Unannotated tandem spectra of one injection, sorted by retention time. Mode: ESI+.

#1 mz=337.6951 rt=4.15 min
84.044 7 / 86.098 20 / 110.072 22 / 120.081 19 / 130.049 10 / 138.053 34 / 140.069 11 / 147.077 10 / 169.058 24 / 169.134 13 / 178.135 6 / 185.163 28 / 186.168 9 / 195.117 8 / 195.150 6 / 197.128 10 / 211.145 10 / 217.114 7 / 219.109 11 / 225.107 6 / 227.103 8 / 227.138 8 / 233.123 7 / 237.120 83 / 238.125 20 / 244.128 43 / 245.132 11 / 247.104 12 / 266.110 18 / 288.167 10 / 301.084 9 / 304.200 12 / 316.160 7 / 332.195 11 / 334.172 100 / 335.172 17

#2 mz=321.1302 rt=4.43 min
84.084 8 / 98.049 8 / 105.073 13 / 107.053 8 / 109.105 9 / 110.071 15 / 112.076 14 / 116.052 8 / 123.043 8 / 130.085 11 / 132.079 8 / 135.094 8 / 136.077 8 / 138.074 7 / 142.947 8 / 150.113 9 / 152.121 7 / 152.144 8 / 159.097 9 / 160.102 8 / 167.913 7 / 171.073 9 / 182.154 8 / 187.097 7 / 191.141 8 / 192.178 12 / 204.126 8 / 207.097 13 / 208.099 12 / 232.140 8 / 235.143 8 / 279.065 8 / 291.097 8 / 302.102 8 / 319.197 16 / 321.129 100

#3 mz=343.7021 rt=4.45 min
109.079 5 / 110.071 8 / 112.088 57 / 113.070 12 / 115.087 6 / 120.081 18 / 127.088 28 / 139.098 5 / 140.082 12 / 140.142 5 / 152.083 8 / 154.096 15 / 155.082 35 / 157.108 23 / 169.108 100 / 170.110 8 / 172.111 6 / 179.091 5 / 183.147 6 / 186.134 62 / 197.103 55 / 207.113 8 / 214.130 100 / 215.134 11 / 217.134 21 / 224.142 6 / 229.153 33 / 230.160 5 / 249.134 7 / 266.160 8 / 274.153 6 / 277.129 5 / 294.153 10 / 299.149 5 / 310.198 7 / 311.181 24

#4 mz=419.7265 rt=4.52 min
86.098 5 / 110.071 4 / 120.081 18 / 127.087 14 / 133.061 11 / 138.128 7 / 155.082 100 / 156.084 7 / 172.114 11 / 183.150 56 / 184.151 9 / 188.142 10 / 195.112 7 / 213.086 26 / 214.089 4 / 217.134 59 / 218.136 8 / 224.138 5 / 230.113 93 / 231.116 11 / 240.170 27 / 245.129 39 / 246.130 5 / 252.134 22 / 253.135 4 / 257.127 6 / 269.150 6 / 285.197 5 / 302.152 9 / 337.223 32 / 338.225 7 / 349.187 4 / 365.219 11 / 371.202 6 / 399.200 18 / 400.206 4

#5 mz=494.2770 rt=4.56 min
98.061 36 / 104.054 24 / 110.073 22 / 116.073 29 / 120.080 71 / 126.056 27 / 127.086 21 / 136.073 33 / 147.078 22 / 155.083 30 / 169.135 22 / 183.149 95 / 195.113 53 / 197.130 27 / 201.110 20 / 211.143 80 / 215.139 100 / 217.135 52 / 229.154 89 / 230.155 31 / 231.112 20 / 235.118 19 / 244.130 26 / 263.138 36 / 312.183 19 / 376.167 38 / 378.161 22 / 380.196 19 / 389.211 55 / 390.208 20 / 422.198 24 / 437.735 87 / 438.741 20 / 440.250 21 / 468.204 20 / 491.258 26

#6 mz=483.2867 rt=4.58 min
86.098 8 / 98.060 7 / 119.081 3 / 126.055 7 / 126.091 3 / 167.080 4 / 167.119 7 / 169.135 7 / 171.112 3 / 183.149 39 / 184.150 4 / 195.112 11 / 199.109 4 / 211.143 27 / 212.103 4 / 212.148 4 / 215.139 100 / 216.141 10 / 230.113 8 / 268.163 5 / 280.200 6 / 294.180 13 / 295.185 4 / 308.196 20 / 312.192 10 / 313.150 4 / 316.183 4 / 329.218 4 / 365.218 4 / 391.233 10 / 393.283 3 / 409.247 11 / 410.246 5 / 421.278 4 / 426.269 7 / 440.252 4

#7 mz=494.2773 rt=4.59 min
91.056 12 / 98.061 26 / 110.071 17 / 116.072 12 / 119.053 11 / 120.082 15 / 126.055 21 / 136.076 32 / 147.112 11 / 183.150 70 / 197.128 18 / 211.143 32 / 213.088 12 / 215.139 80 / 216.143 17 / 217.131 14 / 229.154 100 / 230.155 13 / 235.143 26 / 244.131 10 / 245.124 11 / 263.139 13 / 308.191 20 / 312.194 11 / 334.172 12 / 365.213 12 / 388.200 13 / 389.209 23 / 390.212 17 / 410.245 13 / 422.223 11 / 434.233 13 / 437.738 34 / 438.234 21 / 438.736 12 / 491.256 16

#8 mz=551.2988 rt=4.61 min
86.098 10 / 98.025 3 / 126.056 8 / 129.101 3 / 141.102 18 / 154.159 4 / 155.118 20 / 167.117 6 / 169.134 4 / 183.112 22 / 183.146 8 / 184.115 8 / 193.130 4 / 195.112 10 / 200.138 78 / 201.140 14 / 202.132 4 / 211.145 5 / 215.138 31 / 216.141 5 / 222.120 7 / 228.133 13 / 229.154 100 / 230.156 7 / 266.148 3 / 308.193 5 / 325.185 6 / 326.206 95 / 327.211 13 / 389.207 7 / 389.711 4 / 416.225 3 / 437.735 12 / 438.235 9 / 438.735 5 / 529.307 3

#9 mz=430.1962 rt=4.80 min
110.072 11 / 116.070 13 / 167.081 16 / 173.128 15 / 183.147 12 / 185.161 11 / 195.073 21 / 212.100 12 / 217.132 12 / 230.115 11 / 235.108 12 / 243.148 24 / 260.131 11 / 261.129 13 / 270.130 19 / 271.142 12 / 287.157 17 / 288.124 16 / 310.159 38 / 314.127 11 / 316.140 43 / 330.137 33 / 357.665 18 / 380.662 100 / 381.163 29 / 381.664 12 / 382.159 13 / 383.194 20 / 393.104 15 / 395.190 12 / 423.193 25

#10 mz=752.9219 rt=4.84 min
115.086 4 / 169.133 5 / 173.127 5 / 199.107 4 / 215.139 100 / 216.142 14 / 226.118 27 / 227.119 4 / 230.113 10 / 308.194 8 / 312.166 6 / 316.184 12 / 331.158 6 / 340.160 41 / 341.163 6 / 357.188 4 / 391.233 8 / 409.242 9 / 425.249 11 / 426.242 5 / 453.244 24 / 454.246 8 / 519.294 4 / 522.265 8 / 537.302 7 / 540.276 6 / 620.339 8 / 621.335 5 / 625.367 5 / 635.348 12 / 636.339 8 / 637.340 4 / 638.349 18 / 639.351 6 / 653.361 20 / 654.359 7

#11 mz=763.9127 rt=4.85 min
115.087 6 / 173.128 26 / 198.124 10 / 199.109 7 / 201.124 7 / 211.143 10 / 215.139 100 / 216.140 17 / 226.118 35 / 227.123 8 / 229.155 6 / 230.113 7 / 316.187 15 / 317.185 6 / 326.208 6 / 331.163 8 / 340.160 51 / 425.248 15 / 453.243 21 / 454.248 10 / 466.229 7 / 522.271 6 / 548.279 6 / 557.295 6 / 636.325 6 / 638.347 14 / 639.343 5 / 647.353 6 / 653.355 10 / 655.348 7 / 663.854 24 / 664.357 21 / 664.861 7 / 675.337 7 / 679.369 8 / 760.413 6

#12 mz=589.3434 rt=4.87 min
86.100 4 / 114.092 11 / 120.082 4 / 127.087 3 / 128.105 4 / 136.078 4 / 156.068 3 / 156.085 4 / 169.133 3 / 175.120 2 / 183.150 4 / 184.149 3 / 185.089 4 / 185.166 5 / 195.109 3 / 197.129 3 / 198.113 3 / 199.074 3 / 201.094 3 / 212.127 6 / 213.082 3 / 215.138 100 / 216.139 11 / 217.143 5 / 226.120 3 / 227.175 15 / 229.153 7 / 234.132 15 / 255.170 9 / 256.169 3 / 261.120 3 / 263.175 3 / 302.151 4 / 311.194 6 / 375.212 3 / 409.241 3

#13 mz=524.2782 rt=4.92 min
98.061 7 / 116.074 5 / 120.081 15 / 126.056 7 / 167.116 7 / 169.134 13 / 171.149 100 / 172.153 12 / 195.111 12 / 197.129 9 / 199.143 21 / 217.133 29 / 229.153 8 / 245.115 35 / 246.128 9 / 342.180 15 / 343.183 6 / 355.160 5 / 358.211 8 / 376.682 43 / 377.183 15 / 378.127 6 / 379.197 5 / 395.152 11 / 397.218 5 / 425.209 69 / 425.710 31 / 426.208 18 / 449.252 7 / 455.263 13 / 472.292 9 / 480.258 16 / 481.257 6 / 486.268 6 / 508.239 33 / 509.243 10

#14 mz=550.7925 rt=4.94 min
120.081 5 / 127.087 5 / 133.061 7 / 136.076 36 / 137.079 3 / 155.082 37 / 156.084 3 / 183.149 31 / 184.151 4 / 211.143 4 / 213.087 22 / 214.089 4 / 217.133 25 / 218.136 4 / 224.137 4 / 230.113 100 / 231.116 9 / 233.129 3 / 235.144 24 / 236.145 3 / 240.170 10 / 245.127 20 / 252.134 15 / 253.136 3 / 261.124 3 / 263.138 10 / 302.149 3 / 337.222 39 / 338.225 8 / 342.180 4 / 360.190 4 / 365.217 22 / 366.219 4 / 371.208 3 / 399.201 8 / 484.291 4

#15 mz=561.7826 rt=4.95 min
119.050 6 / 120.081 9 / 136.076 100 / 137.081 8 / 155.081 11 / 167.117 4 / 171.148 6 / 183.147 14 / 213.085 8 / 215.137 4 / 217.133 46 / 218.135 12 / 229.154 4 / 230.113 34 / 231.115 6 / 235.145 40 / 236.146 8 / 245.127 17 / 252.098 4 / 252.133 10 / 263.138 20 / 264.141 5 / 309.157 4 / 337.222 13 / 338.226 5 / 359.206 4 / 360.191 7 / 361.193 10 / 365.216 8 / 430.717 6 / 431.217 5 / 461.237 7 / 462.236 6 / 502.262 5 / 519.258 4 / 527.293 9

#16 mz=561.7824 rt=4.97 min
110.071 4 / 116.070 7 / 120.080 9 / 136.076 100 / 137.082 12 / 155.080 17 / 167.113 7 / 169.134 5 / 171.149 7 / 183.147 12 / 197.126 5 / 211.143 5 / 213.088 4 / 215.139 8 / 217.133 34 / 229.153 13 / 230.114 35 / 231.116 6 / 235.143 35 / 236.146 6 / 240.169 4 / 245.129 13 / 252.134 4 / 263.139 17 / 264.139 12 / 337.223 10 / 338.223 5 / 359.204 9 / 360.191 11 / 361.192 18 / 365.213 7 / 430.718 7 / 502.262 5 / 507.268 5 / 527.293 13 / 528.299 4

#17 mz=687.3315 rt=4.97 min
116.073 9 / 167.081 10 / 169.136 9 / 171.075 12 / 183.149 12 / 184.152 7 / 185.092 8 / 195.078 14 / 195.110 9 / 197.128 19 / 198.128 7 / 211.144 16 / 212.103 17 / 213.123 35 / 217.083 24 / 217.137 10 / 227.099 9 / 229.154 100 / 230.157 20 / 235.112 8 / 244.130 18 / 288.115 10 / 296.162 11 / 309.150 8 / 314.147 11 / 326.167 12 / 341.182 10 / 360.186 14 / 428.207 8 / 440.252 13 / 476.250 7 / 534.213 20 / 535.223 8 / 633.857 10 / 647.298 7 / 685.367 12

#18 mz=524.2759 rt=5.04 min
120.081 56 / 129.071 28 / 136.042 24 / 146.094 25 / 150.086 27 / 154.156 34 / 167.117 29 / 169.136 50 / 170.139 27 / 180.109 30 / 183.151 52 / 195.084 26 / 197.127 34 / 212.164 26 / 216.124 51 / 217.133 45 / 229.156 100 / 233.128 26 / 240.182 26 / 244.130 34 / 245.127 86 / 246.126 36 / 252.133 30 / 313.156 40 / 313.188 33 / 339.210 28 / 358.166 25 / 361.173 33 / 376.690 25 / 387.133 25 / 400.196 38 / 425.208 28 / 429.223 32 / 475.197 34 / 480.250 63 / 508.238 27

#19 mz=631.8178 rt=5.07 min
120.081 5 / 133.061 11 / 136.075 6 / 155.082 27 / 183.149 31 / 190.121 5 / 211.142 5 / 213.087 23 / 217.132 17 / 218.138 6 / 229.152 6 / 230.113 100 / 231.116 15 / 240.170 6 / 245.126 18 / 252.133 10 / 259.141 5 / 262.106 5 / 263.137 6 / 277.154 8 / 287.141 4 / 305.149 11 / 337.223 27 / 338.221 10 / 341.151 4 / 342.183 5 / 343.163 6 / 361.173 11 / 365.215 21 / 366.218 5 / 399.202 9 / 549.271 7 / 581.338 5 / 609.335 13 / 610.343 6 / 622.026 5

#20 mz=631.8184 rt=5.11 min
116.069 6 / 127.085 7 / 133.061 10 / 136.076 10 / 155.082 19 / 183.148 29 / 197.126 7 / 211.147 7 / 213.086 18 / 213.123 20 / 214.129 7 / 215.137 8 / 217.134 10 / 224.139 7 / 226.114 9 / 229.155 11 / 230.113 100 / 231.116 14 / 240.172 7 / 245.127 14 / 252.133 17 / 277.153 16 / 305.144 16 / 313.149 8 / 337.221 31 / 338.220 9 / 340.161 16 / 361.179 7 / 365.216 21 / 371.157 8 / 371.203 9 / 389.171 7 / 399.197 16 / 519.244 7 / 540.289 7 / 609.336 11

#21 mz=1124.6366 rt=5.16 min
120.081 3 / 199.144 3 / 227.102 2 / 229.117 3 / 296.195 3 / 314.185 2 / 342.179 12 / 343.181 3 / 344.181 13 / 427.269 3 / 454.228 5 / 455.264 15 / 456.267 4 / 472.239 12 / 472.289 5 / 473.242 3 / 486.270 3 / 555.329 4 / 583.323 45 / 584.326 13 / 585.327 5 / 653.400 8 / 654.403 5 / 682.393 4 / 683.394 3 / 781.461 49 / 782.462 22 / 783.466 5 / 827.427 4 / 829.440 3 / 880.525 3 / 926.499 100 / 927.501 49 / 928.504 13 / 929.505 4 / 1124.636 86

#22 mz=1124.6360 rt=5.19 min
120.080 3 / 199.143 5 / 227.103 4 / 229.118 3 / 342.180 12 / 344.180 13 / 359.207 5 / 427.269 3 / 454.228 6 / 455.263 15 / 456.269 5 / 472.240 11 / 472.288 6 / 486.267 5 / 554.332 3 / 555.327 6 / 583.323 46 / 584.325 16 / 585.326 4 / 653.401 10 / 654.401 4 / 682.390 7 / 753.463 4 / 781.459 60 / 782.462 26 / 783.465 7 / 827.427 11 / 828.430 5 / 829.443 5 / 880.526 5 / 909.474 4 / 926.498 100 / 927.501 47 / 928.501 20 / 929.504 4 / 1124.635 65

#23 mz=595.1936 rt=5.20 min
84.046 2 / 110.071 2 / 136.077 4 / 143.047 1 / 160.050 1 / 171.043 28 / 172.049 2 / 172.082 1 / 181.065 6 / 183.150 1 / 185.126 1 / 199.075 100 / 200.077 15 / 201.082 2 / 213.089 2 / 215.138 4 / 229.153 3 / 230.157 1 / 244.128 2 / 245.115 2 / 245.137 4 / 246.114 1 / 256.138 2 / 283.105 3 / 300.070 1 / 312.176 2 / 326.207 2 / 342.178 1 / 358.206 1 / 366.235 1 / 415.131 2 / 418.143 2 / 481.200 4 / 481.278 1 / 577.191 1 / 583.317 2

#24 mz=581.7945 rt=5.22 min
86.095 23 / 169.134 36 / 171.143 23 / 183.151 34 / 192.101 26 / 195.113 30 / 197.164 20 / 201.111 33 / 213.126 22 / 215.138 100 / 216.139 19 / 217.131 47 / 223.152 20 / 229.156 40 / 230.155 39 / 235.112 22 / 244.132 19 / 263.136 46 / 264.144 24 / 279.105 22 / 313.160 26 / 326.206 19 / 342.180 29 / 344.181 30 / 345.697 30 / 360.186 77 / 454.227 49 / 454.729 25 / 464.198 19 / 488.221 19 / 509.249 24 / 509.760 21 / 532.267 24 / 533.249 24 / 538.270 39 / 574.760 23

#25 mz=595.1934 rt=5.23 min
116.070 1 / 143.050 2 / 160.043 3 / 171.044 24 / 172.047 3 / 181.064 10 / 182.070 2 / 183.148 1 / 197.133 1 / 199.075 100 / 200.078 16 / 201.080 1 / 211.144 1 / 229.154 2 / 245.120 1 / 256.094 2 / 283.106 2 / 300.063 3 / 342.179 1 / 415.129 4 / 418.142 2 / 481.209 3

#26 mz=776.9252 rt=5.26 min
120.081 7 / 169.133 17 / 197.127 14 / 209.091 10 / 217.132 12 / 229.154 7 / 230.115 22 / 245.112 100 / 246.115 14 / 263.135 9 / 268.195 7 / 280.161 6 / 296.197 25 / 298.173 14 / 326.207 8 / 331.160 24 / 342.181 11 / 355.161 10 / 396.269 8 / 412.225 8 / 428.256 7 / 455.266 18 / 456.264 7 / 456.299 8 / 496.312 7 / 509.265 8 / 527.281 10 / 555.325 8 / 583.323 39 / 584.326 12 / 626.348 10 / 682.382 7 / 707.406 16 / 708.399 6 / 725.416 18 / 726.424 7

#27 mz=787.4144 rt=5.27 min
101.071 29 / 119.082 26 / 147.076 44 / 169.101 24 / 169.133 32 / 181.096 23 / 197.129 41 / 202.120 30 / 211.144 36 / 211.180 32 / 213.084 30 / 213.125 24 / 215.139 100 / 217.136 25 / 229.154 27 / 230.113 95 / 239.176 33 / 241.191 23 / 244.129 99 / 245.113 100 / 280.199 22 / 296.193 25 / 308.194 22 / 331.158 27 / 340.157 40 / 341.177 35 / 344.178 38 / 352.258 39 / 397.248 28 / 409.246 25 / 440.250 45 / 449.303 26 / 553.336 22 / 583.318 22 / 707.406 33 / 721.418 32

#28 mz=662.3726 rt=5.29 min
120.081 7 / 148.059 8 / 155.080 8 / 169.132 12 / 181.099 9 / 197.129 7 / 199.107 11 / 209.091 8 / 217.132 9 / 223.139 5 / 229.154 9 / 230.113 5 / 245.113 100 / 246.114 13 / 280.161 6 / 296.196 10 / 297.188 7 / 298.176 23 / 299.178 7 / 342.178 10 / 343.183 7 / 344.182 6 / 355.160 7 / 369.249 10 / 379.229 6 / 397.244 23 / 398.246 8 / 427.270 7 / 455.263 15 / 468.312 5 / 472.291 7 / 496.311 19 / 497.314 7 / 583.322 20 / 584.326 5 / 593.365 5

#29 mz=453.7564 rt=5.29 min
98.101 4 / 105.069 4 / 115.090 6 / 132.079 9 / 133.061 15 / 136.075 10 / 137.073 6 / 138.128 100 / 139.130 14 / 155.082 18 / 169.095 4 / 169.133 7 / 175.122 4 / 183.151 14 / 188.142 32 / 189.149 7 / 211.179 6 / 213.089 28 / 223.143 5 / 227.101 4 / 228.101 4 / 229.156 5 / 230.112 51 / 240.167 7 / 285.195 77 / 286.198 16 / 297.190 4 / 307.170 5 / 313.189 26 / 314.191 5 / 337.224 12 / 370.211 14 / 382.252 4 / 410.245 4 / 437.220 4 / 439.271 10

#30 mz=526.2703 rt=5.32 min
114.091 10 / 120.080 16 / 127.084 11 / 136.076 34 / 140.140 11 / 154.159 12 / 155.084 40 / 190.124 12 / 198.111 11 / 216.122 22 / 217.132 73 / 226.120 11 / 229.154 100 / 230.160 12 / 234.132 21 / 241.192 14 / 245.128 58 / 261.124 10 / 264.138 10 / 269.196 9 / 277.152 34 / 286.174 31 / 287.138 12 / 302.151 10 / 305.148 28 / 306.148 10 / 313.154 11 / 337.223 17 / 343.162 11 / 361.173 22 / 379.195 10 / 383.232 14 / 399.201 30 / 400.203 10 / 402.198 14 / 486.222 11

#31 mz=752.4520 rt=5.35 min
129.049 12 / 136.077 14 / 154.159 12 / 169.132 11 / 197.132 19 / 211.144 21 / 213.124 21 / 215.137 20 / 217.162 11 / 229.156 14 / 230.113 35 / 231.117 11 / 233.128 49 / 234.132 74 / 235.133 13 / 244.127 11 / 261.124 17 / 262.125 20 / 283.198 61 / 311.195 100 / 312.197 21 / 314.178 13 / 329.180 16 / 346.210 10 / 372.193 12 / 373.193 11 / 376.182 11 / 409.200 13 / 423.290 13 / 424.280 55 / 425.281 21 / 523.346 37 / 524.348 18 / 622.034 13 / 734.421 10 / 750.366 13

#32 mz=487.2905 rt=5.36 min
86.097 19 / 120.080 18 / 132.082 31 / 155.082 19 / 156.102 15 / 169.131 33 / 169.155 15 / 184.149 14 / 185.093 18 / 185.166 22 / 188.144 100 / 197.130 26 / 198.124 18 / 211.143 25 / 215.141 44 / 216.140 19 / 223.147 21 / 226.116 24 / 229.141 26 / 230.134 37 / 230.158 17 / 245.163 66 / 247.180 15 / 257.126 24 / 261.159 21 / 263.141 18 / 273.162 57 / 290.191 15 / 297.145 16 / 297.201 28 / 326.205 21 / 330.198 15 / 339.203 23 / 374.208 44 / 395.650 15 / 468.246 16

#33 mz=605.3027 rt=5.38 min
114.091 100 / 115.094 15 / 120.079 11 / 136.074 16 / 155.081 12 / 183.150 12 / 197.122 12 / 198.111 28 / 201.125 11 / 213.090 19 / 213.160 69 / 214.163 11 / 216.123 38 / 217.128 18 / 227.116 13 / 229.154 12 / 230.114 16 / 231.098 12 / 234.133 26 / 235.141 22 / 237.160 12 / 241.152 24 / 244.128 16 / 245.119 23 / 247.128 12 / 249.160 13 / 297.180 22 / 326.210 18 / 338.223 16 / 344.182 13 / 376.681 33 / 425.211 69 / 425.711 12 / 427.271 14 / 455.261 12 / 468.215 12

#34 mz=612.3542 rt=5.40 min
101.074 31 / 114.090 27 / 120.081 62 / 126.054 28 / 171.148 100 / 183.113 30 / 195.114 44 / 197.127 26 / 199.107 63 / 199.143 90 / 215.138 34 / 217.134 39 / 227.100 89 / 228.096 24 / 229.115 28 / 229.155 38 / 230.113 30 / 245.125 73 / 247.124 28 / 296.201 32 / 342.178 30 / 343.183 29 / 344.180 57 / 345.187 33 / 358.212 24 / 427.268 34 / 455.261 73 / 456.267 33 / 472.285 52 / 488.747 39 / 489.739 24 / 553.262 31 / 554.327 35 / 555.327 35 / 583.324 68 / 584.320 35

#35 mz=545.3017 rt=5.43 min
98.062 25 / 110.071 24 / 120.082 28 / 127.091 25 / 136.076 39 / 141.103 24 / 155.082 26 / 167.079 23 / 173.129 52 / 183.146 17 / 185.093 20 / 185.163 21 / 201.122 64 / 211.106 31 / 211.147 33 / 212.106 19 / 213.166 19 / 217.132 28 / 226.159 18 / 227.175 20 / 229.154 100 / 230.153 23 / 233.126 37 / 240.172 17 / 243.086 18 / 245.128 30 / 261.154 17 / 263.134 21 / 286.176 18 / 300.192 27 / 368.113 19 / 383.229 47 / 392.232 21 / 399.199 25 / 415.252 18 / 527.776 23

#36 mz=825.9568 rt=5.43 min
98.060 10 / 101.074 14 / 120.080 13 / 197.129 14 / 199.108 30 / 227.101 53 / 229.117 21 / 230.112 42 / 231.120 9 / 245.126 22 / 247.133 15 / 269.148 11 / 296.125 9 / 296.197 37 / 297.196 10 / 331.159 37 / 342.181 24 / 344.180 100 / 345.183 25 / 382.230 13 / 386.204 9 / 395.263 23 / 397.238 24 / 455.265 11 / 472.294 9 / 496.306 17 / 527.282 16 / 583.323 35 / 584.326 15 / 624.364 10 / 626.353 12 / 627.359 12 / 707.407 21 / 708.402 13 / 725.417 40 / 726.416 12

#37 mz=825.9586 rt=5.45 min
119.083 12 / 126.055 11 / 169.132 14 / 197.128 26 / 199.107 28 / 213.086 13 / 227.101 46 / 229.120 27 / 230.113 49 / 244.129 25 / 245.130 11 / 247.126 16 / 269.147 24 / 296.197 31 / 298.175 11 / 331.157 24 / 342.183 23 / 344.179 100 / 345.184 12 / 369.241 12 / 382.232 26 / 395.264 18 / 397.243 12 / 454.223 12 / 455.259 12 / 482.286 11 / 496.309 13 / 583.323 33 / 584.318 12 / 585.336 11 / 626.350 20 / 627.361 11 / 680.388 11 / 707.406 22 / 725.414 31 / 726.419 17

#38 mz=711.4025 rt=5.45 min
101.072 7 / 197.127 18 / 199.107 56 / 200.110 8 / 209.093 9 / 217.135 12 / 227.103 53 / 228.105 8 / 229.118 24 / 242.148 8 / 245.125 9 / 247.128 11 / 280.161 8 / 296.196 13 / 297.185 9 / 298.175 27 / 326.169 10 / 338.137 8 / 342.182 16 / 344.181 100 / 345.183 18 / 358.214 7 / 369.250 9 / 397.241 27 / 398.247 9 / 427.265 7 / 454.228 11 / 455.266 21 / 468.320 7 / 472.231 7 / 472.285 11 / 478.306 7 / 496.311 24 / 583.322 38 / 584.325 13 / 593.358 9

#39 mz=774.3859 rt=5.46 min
101.072 4 / 126.055 5 / 172.115 25 / 195.112 10 / 198.121 6 / 200.110 8 / 212.144 4 / 216.097 6 / 217.082 7 / 226.116 8 / 228.106 4 / 230.109 4 / 234.108 5 / 244.129 5 / 295.174 5 / 303.182 4 / 314.139 3 / 319.182 12 / 320.183 8 / 323.167 9 / 326.206 6 / 331.160 25 / 342.174 5 / 347.179 22 / 348.181 4 / 360.192 5 / 393.212 4 / 411.191 5 / 428.212 100 / 428.273 4 / 429.216 41 / 430.216 6 / 473.266 4 / 572.709 3 / 609.332 4 / 774.385 10

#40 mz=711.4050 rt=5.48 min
118.089 16 / 120.081 14 / 167.117 13 / 183.150 18 / 197.127 17 / 199.108 60 / 211.135 22 / 215.140 14 / 217.137 15 / 227.101 66 / 229.116 35 / 229.155 23 / 244.124 15 / 247.126 28 / 263.141 13 / 280.167 22 / 281.218 13 / 296.200 17 / 298.174 43 / 326.168 20 / 342.177 38 / 344.181 100 / 345.185 24 / 345.713 13 / 359.209 14 / 397.243 38 / 398.251 13 / 455.265 23 / 472.287 15 / 496.312 23 / 497.308 21 / 555.325 17 / 583.320 45 / 584.318 20 / 593.366 17 / 623.034 14

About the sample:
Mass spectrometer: maxis
Preparation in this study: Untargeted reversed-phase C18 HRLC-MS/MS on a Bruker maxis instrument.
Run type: medium control
Medium: RPMI
Dataset: UCSD U01 iARM Preliminary Metabolomics Untargeted RP-C18
